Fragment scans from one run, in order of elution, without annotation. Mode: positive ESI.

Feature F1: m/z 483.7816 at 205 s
strong (over 15%): 89.061 / 133.087 / 166.090 / 177.114 / 188.105 / 210.115 / 221.138 / 232.129
weak (up to 15%): 80.054 / 87.045 / 124.081 / 134.091 / 144.078 / 175.096 / 178.116 / 199.127 / 222.141 / 243.154 / 254.143 / 476.248 / 481.264 / 483.779

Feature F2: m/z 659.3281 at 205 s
strong (over 15%): 487.314 / 505.328 / 659.327
weak (up to 15%): 142.987 / 321.169 / 330.165 / 349.142 / 360.208 / 385.251 / 386.235 / 404.243 / 411.252 / 443.289 / 488.318 / 489.325 / 506.327 / 507.330 / 549.276 / 567.280 / 568.280 / 657.310 / 657.372

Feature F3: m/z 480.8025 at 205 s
strong (over 15%): 89.061 / 133.087 / 155.100 / 177.114 / 188.104 / 199.129 / 221.140 / 243.154 / 479.247
weak (up to 15%): 80.056 / 87.043 / 90.065 / 131.070 / 144.080 / 166.093 / 175.096 / 210.122 / 232.132 / 283.174 / 309.196 / 450.276 / 472.284

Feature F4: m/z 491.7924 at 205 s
strong (over 15%): 89.061 / 133.087 / 144.077 / 166.093 / 177.113 / 188.104 / 199.128 / 210.116 / 232.129 / 251.093 / 254.144 / 480.806 / 483.281 / 483.781 / 490.246
weak (up to 15%): 134.090 / 195.092 / 217.107 / 221.141 / 243.159 / 298.169 / 472.289

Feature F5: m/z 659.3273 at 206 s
strong (over 15%): 487.316 / 505.324 / 659.327
weak (up to 15%): 321.168 / 349.144 / 362.221 / 386.233 / 404.242 / 405.248 / 411.263 / 429.270 / 443.289 / 469.304 / 488.316 / 489.314 / 505.267 / 506.330 / 507.328 / 567.282 / 568.281 / 641.323 / 657.368

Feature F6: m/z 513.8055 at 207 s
strong (over 15%): 89.061 / 133.087 / 134.090 / 144.079 / 166.089 / 177.113 / 188.104 / 210.117 / 221.139 / 232.131 / 243.153 / 254.146 / 276.155 / 494.303 / 494.811 / 502.818 / 503.316 / 505.295 / 505.792
weak (up to 15%): 131.073 / 199.125 / 298.168

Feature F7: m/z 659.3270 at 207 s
strong (over 15%): 487.317 / 505.325 / 506.328 / 659.330
weak (up to 15%): 133.089 / 151.050 / 177.115 / 229.152 / 319.186 / 341.147 / 369.236 / 404.242 / 409.134 / 465.118 / 488.319 / 489.320 / 567.282 / 568.273 / 641.319 / 655.889 / 657.291 / 657.371

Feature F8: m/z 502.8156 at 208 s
strong (over 15%): 87.046 / 89.060 / 133.086 / 166.091 / 177.113 / 199.124 / 210.118 / 221.140 / 232.130 / 501.262
weak (up to 15%): 80.057 / 102.068 / 103.041 / 124.082 / 131.067 / 144.076 / 188.104 / 243.152 / 254.144 / 265.166 / 276.158 / 309.193

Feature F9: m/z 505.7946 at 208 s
strong (over 15%): 87.045 / 89.060 / 133.088 / 166.090 / 177.115 / 188.104 / 210.120
weak (up to 15%): 80.055 / 103.040 / 124.081 / 134.090 / 155.101 / 175.096 / 178.111 / 179.112 / 199.132 / 221.133 / 232.130 / 481.265 / 494.818 / 503.264 / 503.303

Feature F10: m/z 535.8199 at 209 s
strong (over 15%): 89.060 / 133.087 / 144.078 / 166.089 / 177.112 / 188.105 / 199.124 / 210.118 / 221.140 / 232.133 / 265.161 / 516.821 / 524.823 / 525.328 / 527.305 / 527.807 / 535.815
weak (up to 15%): 87.043 / 243.152 / 254.149 / 276.155 / 298.168

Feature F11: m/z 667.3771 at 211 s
strong (over 15%): 505.325 / 667.377
weak (up to 15%): 139.111 / 167.064 / 259.104 / 329.187 / 330.201 / 343.164 / 347.209 / 349.185 / 359.130 / 385.254 / 420.165 / 429.275 / 430.285 / 460.293 / 473.295 / 483.082 / 486.307 / 487.316 / 506.333 / 665.336

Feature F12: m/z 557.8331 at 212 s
strong (over 15%): 89.060 / 133.087 / 144.078 / 166.093 / 177.113 / 188.106 / 210.119 / 232.130 / 254.144 / 546.838 / 547.343 / 549.320 / 549.823 / 550.328 / 555.353 / 557.831
weak (up to 15%): 131.071 / 221.139 / 243.155 / 298.174 / 538.839 / 555.856

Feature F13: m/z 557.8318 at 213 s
strong (over 15%): 87.046 / 89.061 / 103.039 / 124.079 / 133.087 / 166.092 / 177.114 / 199.128 / 210.118 / 221.140 / 232.135 / 547.340 / 549.318 / 549.817 / 557.829
weak (up to 15%): 144.079 / 155.101 / 188.105 / 243.145 / 265.162 / 550.324 / 555.357

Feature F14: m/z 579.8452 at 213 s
strong (over 15%): 89.060 / 133.087 / 134.090 / 144.079 / 175.096 / 177.113 / 188.105 / 193.053 / 210.118 / 568.862 / 569.360 / 571.332 / 571.835 / 577.333 / 577.369 / 578.291 / 579.839
weak (up to 15%): 111.076 / 146.093 / 149.022 / 232.132 / 326.153

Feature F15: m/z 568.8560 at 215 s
strong (over 15%): 87.045 / 89.060 / 133.087 / 155.100 / 177.116 / 188.105 / 221.142 / 243.155 / 567.303
weak (up to 15%): 103.041 / 117.092 / 124.079 / 131.068 / 134.089 / 144.079 / 210.112 / 254.142 / 265.167 / 309.199 / 560.337 / 567.344 / 568.856

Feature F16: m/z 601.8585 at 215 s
strong (over 15%): 89.060 / 133.087 / 144.078 / 166.091 / 177.112 / 232.133 / 254.143 / 590.867 / 591.372 / 593.348 / 593.849 / 599.380 / 599.879 / 601.856
weak (up to 15%): 124.081 / 210.115 / 221.138 / 265.167 / 298.171 / 320.183 / 591.880 / 594.347

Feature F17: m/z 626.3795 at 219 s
strong (over 15%): 89.060 / 133.087 / 623.031 / 624.034
weak (up to 15%): 177.114 / 221.140 / 243.152 / 245.938 / 265.164 / 269.937 / 274.930 / 289.941 / 331.953 / 393.968 / 476.995 / 478.996 / 541.004 / 559.020 / 622.033 / 622.964 / 623.872 / 624.377

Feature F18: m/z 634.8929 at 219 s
strong (over 15%): 89.061 / 133.087 / 134.092 / 177.114 / 221.140 / 505.326 / 633.339
weak (up to 15%): 87.044 / 124.080 / 144.074 / 146.100 / 210.119 / 232.136 / 243.153 / 265.166 / 287.175 / 298.174 / 317.700 / 429.273 / 506.333 / 631.345 / 634.901

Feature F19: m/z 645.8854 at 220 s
strong (over 15%): 89.061 / 133.086 / 177.114 / 221.139 / 634.891 / 637.375 / 637.871 / 643.408 / 643.911 / 645.884
weak (up to 15%): 87.041 / 90.063 / 144.077 / 232.128 / 254.141 / 265.169 / 627.268 / 635.398 / 635.908 / 638.368 / 644.012 / 644.327

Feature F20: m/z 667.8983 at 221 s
strong (over 15%): 89.059 / 133.087 / 134.090 / 144.077 / 166.091 / 177.112 / 657.408 / 659.384 / 659.889 / 665.419 / 665.918 / 667.898
weak (up to 15%): 124.080 / 155.098 / 193.051 / 219.123 / 254.143 / 274.182 / 276.154 / 281.102 / 651.370 / 656.911

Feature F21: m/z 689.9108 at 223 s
strong (over 15%): 87.043 / 89.061 / 133.087 / 144.078 / 166.090 / 177.111 / 678.910 / 679.425 / 681.403 / 687.428 / 687.934 / 689.908
weak (up to 15%): 146.095 / 232.126 / 273.129 / 277.100 / 634.935 / 657.357 / 679.924 / 681.904 / 682.412 / 687.982

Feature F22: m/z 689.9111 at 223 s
strong (over 15%): 89.061 / 133.088 / 177.114 / 221.138 / 243.152 / 265.164 / 678.916 / 679.420 / 681.402 / 681.910 / 687.437 / 687.945 / 689.914
weak (up to 15%): 111.079 / 124.082 / 131.075 / 144.078 / 178.116 / 235.119 / 322.081 / 344.177 / 496.291

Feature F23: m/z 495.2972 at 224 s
strong (over 15%): 396.327 / 397.329 / 414.338 / 415.339 / 495.299
weak (up to 15%): 398.336 / 416.343

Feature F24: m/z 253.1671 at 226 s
strong (over 15%): 191.132 / 213.143 / 235.157 / 244.162 / 253.166
weak (up to 15%): 84.081 / 163.100 / 176.107 / 185.112 / 187.077 / 192.133 / 201.087 / 202.091 / 204.139 / 207.122 / 213.090 / 214.144 / 226.151 / 234.149 / 244.117 / 245.162

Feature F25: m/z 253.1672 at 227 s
strong (over 15%): 213.144 / 235.157 / 244.162 / 253.167
weak (up to 15%): 84.081 / 135.068 / 157.079 / 163.100 / 185.113 / 187.072 / 191.130 / 198.123 / 204.139 / 207.128 / 212.135 / 215.103 / 222.150 / 226.151 / 230.115 / 234.151 / 245.164

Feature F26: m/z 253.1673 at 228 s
strong (over 15%): 191.131 / 213.144 / 235.157 / 244.162 / 253.167
weak (up to 15%): 84.082 / 163.100 / 176.107 / 185.113 / 198.120 / 204.137 / 207.126 / 214.148 / 222.150 / 226.150 / 230.116 / 234.152 / 240.103 / 242.113 / 245.166

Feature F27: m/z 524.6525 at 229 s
strong (over 15%): 89.060 / 102.068 / 103.040 / 133.087 / 134.090 / 144.078 / 146.094 / 155.102 / 166.092 / 173.084 / 177.114 / 199.128 / 215.127 / 221.140 / 243.151
weak (up to 15%): 95.053 / 124.082 / 175.093 / 188.106 / 232.131 / 265.164 / 521.299

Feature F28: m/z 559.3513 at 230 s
strong (over 15%): 215.129 / 523.314
weak (up to 15%): 89.061 / 125.095 / 133.089 / 171.104 / 216.131 / 259.155 / 303.181 / 347.205 / 524.313 / 541.320 / 542.323 / 557.651 / 559.351

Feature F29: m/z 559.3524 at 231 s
strong (over 15%): 215.128 / 541.321
weak (up to 15%): 89.061 / 133.087 / 177.112 / 197.119 / 216.134 / 259.153 / 303.180 / 347.204 / 435.257 / 523.312 / 524.307 / 542.329 / 557.313 / 557.651 / 559.353

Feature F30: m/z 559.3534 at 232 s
strong (over 15%): 89.060 / 133.087 / 215.129 / 541.319
weak (up to 15%): 124.081 / 125.096 / 135.082 / 166.092 / 177.113 / 197.117 / 216.133 / 259.154 / 303.185 / 347.205 / 523.308 / 524.320 / 542.327 / 557.309 / 557.647

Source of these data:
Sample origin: Homo sapiens
Instrument: maXis impact HD
Study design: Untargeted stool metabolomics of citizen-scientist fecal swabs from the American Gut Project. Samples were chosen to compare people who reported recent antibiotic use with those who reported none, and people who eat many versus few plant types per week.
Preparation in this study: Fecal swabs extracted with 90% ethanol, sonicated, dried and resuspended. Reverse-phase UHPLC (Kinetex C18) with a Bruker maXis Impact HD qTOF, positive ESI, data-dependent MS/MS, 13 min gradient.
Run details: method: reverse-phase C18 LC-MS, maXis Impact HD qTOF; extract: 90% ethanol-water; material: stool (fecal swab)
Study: American Gut Phase 1 - Metabolomics
Keywords: human, stool, fecal, metabolome
Accession: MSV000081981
